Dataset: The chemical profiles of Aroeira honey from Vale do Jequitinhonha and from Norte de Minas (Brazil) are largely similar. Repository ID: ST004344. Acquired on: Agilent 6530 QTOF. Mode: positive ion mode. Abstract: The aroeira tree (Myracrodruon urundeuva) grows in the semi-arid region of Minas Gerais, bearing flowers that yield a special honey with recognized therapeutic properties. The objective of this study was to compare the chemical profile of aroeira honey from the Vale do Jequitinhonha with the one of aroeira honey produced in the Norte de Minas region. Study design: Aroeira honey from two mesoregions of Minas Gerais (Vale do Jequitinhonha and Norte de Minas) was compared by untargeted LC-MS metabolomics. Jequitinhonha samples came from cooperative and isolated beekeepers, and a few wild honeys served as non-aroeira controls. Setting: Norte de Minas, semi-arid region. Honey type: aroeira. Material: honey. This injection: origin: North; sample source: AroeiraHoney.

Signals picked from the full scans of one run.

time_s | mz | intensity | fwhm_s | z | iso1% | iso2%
720 | 397.136 | 2.6e3 | 4 | - | - | -
720 | 176.980 | 2.2e3 | 5 | - | - | -
720 | 241.085 | 1.6e3 | 5 | - | - | -
720 | 200.101 | 1.6e3 | 4 | - | - | -
720 | 273.166 | 1.5e3 | 7 | - | - | -
720 | 273.128 | 1.5e3 | 3 | - | - | -
720 | 565.211 | 1.2e3 | 10 | - | - | -
720 | 440.159 | 1.2e3 | 5 | - | - | -
720 | 335.100 | 5.2e3 | 27 | - | - | -
720 | 257.113 | 4.2e3 | 4 | - | - | -
720 | 362.173 | 1.8e3 | 6 | - | - | -
720 | 391.280 | 1.7e3 | 11 | - | - | -
720 | 201.118 | 1.6e3 | 25 | - | - | -
720 | 167.030 | 1.2e3 | 14 | - | - | -
720 | 475.246 | 1.1e3 | 4 | - | - | -
721 | 450.237 | 2.6e3 | 3 | - | - | -
721 | 439.182 | 1.6e3 | 4 | - | - | -
721 | 282.071 | 1.4e3 | 3 | - | - | -
721 | 287.144 | 1.3e3 | 3 | - | - | -
721 | 193.154 | 1.3e3 | 5 | - | - | -
721 | 320.088 | 1.1e3 | 4 | - | - | -
721 | 268.086 | 1.1e3 | 5 | - | - | -
721 | 143.058 | 1.1e3 | 21 | - | - | -
721 | 198.123 | 1.1e3 | 5 | - | - | -
721 | 353.239 | 2.8e3 | 3 | - | - | -
721 | 308.085 | 2.2e3 | 33 | - | - | -
721 | 135.112 | 2.1e3 | 3 | - | - | -
721 | 109.067 | 2.0e3 | 8 | - | - | -
721 | 158.185 | 1.5e3 | 3 | - | - | -
722 | 198.146 | 1.9e3 | 6 | - | - | -
722 | 207.133 | 1.3e3 | 6 | - | - | -
722 | 356.131 | 1.2e3 | 4 | - | - | -
722 | 181.120 | 1.2e3 | 7 | - | - | -
722 | 317.122 | 1.1e3 | 5 | - | - | -
723 | 242.944 | 4.3e3 | 6 | - | - | -
723 | 377.110 | 3.4e3 | 6 | - | - | -
724 | 171.101 | 2.0e3 | 5 | - | - | -
724 | 238.142 | 1.3e3 | 5 | - | - | -
724 | 129.102 | 1.2e3 | 5 | - | - | -
724 | 347.120 | 3.8e3 | 6 | - | - | -
725 | 185.115 | 5.4e3 | 5 | - | - | -
725 | 299.088 | 2.3e3 | 4 | - | - | -
725 | 241.943 | 1.6e3 | 5 | - | - | -
725 | 227.127 | 1.5e3 | 8 | - | - | -
725 | 223.130 | 1.4e3 | 8 | - | - | -
725 | 103.075 | 1.2e3 | 5 | - | - | -
725 | 141.091 | 1.2e3 | 3 | - | - | -
725 | 313.126 | 1.7e3 | 5 | - | - | -
725 | 240.942 | 1.7e3 | 3 | - | - | -
725 | 108.081 | 1.4e3 | 5 | - | - | -
725 | 345.152 | 1.4e3 | 5 | - | - | -
726 | 294.919 | 4.7e3 | 3 | - | - | -
726 | 140.961 | 4.1e3 | 4 | - | - | -
726 | 185.041 | 4.0e3 | 6 | - | - | -
726 | 112.006 | 2.2e3 | 4 | - | - | -
726 | 111.010 | 2.1e3 | 5 | - | - | -
726 | 325.105 | 1.8e3 | 3 | - | - | -
726 | 209.116 | 1.4e3 | 4 | - | - | -
726 | 161.534 | 1.4e3 | 5 | - | - | -
726 | 191.106 | 1.3e3 | 5 | - | - | -
726 | 111.968 | 1.2e3 | 3 | - | - | -
726 | 439.806 | 3.9e3 | 3 | - | - | -
726 | 137.964 | 3.7e3 | 3 | - | - | -
726 | 112.955 | 3.5e3 | 3 | - | - | -
726 | 218.868 | 3.5e3 | 3 | - | - | -
726 | 165.902 | 2.6e3 | 4 | - | - | -
726 | 158.153 | 2.1e3 | 5 | - | - | -
726 | 102.952 | 2.0e3 | 3 | - | - | -
726 | 115.931 | 2.0e3 | 3 | - | - | -
726 | 105.935 | 1.9e3 | 4 | - | - | -
726 | 396.013 | 1.8e3 | 4 | - | - | -
726 | 139.988 | 1.5e3 | 3 | - | - | -
726 | 263.901 | 1.5e3 | 3 | - | - | -
726 | 135.926 | 1.5e3 | 4 | - | - | -
726 | 143.858 | 1.4e3 | 3 | - | - | -
727 | 139.964 | 5.3e3 | 5 | - | - | -
727 | 140.996 | 4.3e3 | 5 | - | - | -
727 | 122.964 | 4.2e3 | 3 | - | - | -
727 | 133.929 | 4.0e3 | 4 | - | - | -
727 | 124.960 | 3.8e3 | 3 | - | - | -
727 | 205.084 | 3.4e3 | 4 | - | - | -
727 | 186.982 | 3.4e3 | 4 | - | - | -
727 | 131.950 | 2.9e3 | 5 | - | - | -
727 | 127.957 | 2.6e3 | 3 | - | - | -
727 | 106.065 | 2.5e3 | 3 | - | - | -
727 | 222.960 | 2.4e3 | 4 | - | - | -
727 | 144.958 | 2.2e3 | 4 | - | - | -
727 | 103.958 | 2.0e3 | 3 | - | - | -
727 | 195.100 | 1.9e3 | 4 | - | - | -
727 | 125.964 | 1.8e3 | 3 | - | - | -
727 | 137.132 | 1.6e3 | 2 | - | - | -
727 | 189.991 | 1.6e3 | 4 | - | - | -
727 | 158.974 | 1.6e3 | 3 | - | - | -
727 | 223.985 | 1.5e3 | 3 | - | - | -
727 | 101.940 | 1.4e3 | 3 | - | - | -
727 | 411.037 | 1.3e3 | 3 | - | - | -
727 | 367.167 | 1.3e3 | 4 | - | - | -
727 | 393.298 | 1.3e3 | 5 | - | - | -
727 | 265.070 | 4.9e3 | 6 | 1 | 17 | -
727 | 413.267 | 3.5e3 | 6 | 1 | 42 | -
727 | 347.083 | 3.2e3 | 5 | - | - | -
727 | 335.107 | 2.3e3 | 5 | - | - | -
727 | 367.066 | 1.9e3 | 6 | - | - | -
727 | 319.116 | 1.7e3 | 4 | - | - | -
727 | 297.241 | 1.6e3 | 2 | - | - | -
727 | 329.170 | 1.5e3 | 3 | - | - | -
727 | 227.060 | 1.2e3 | 5 | - | - | -
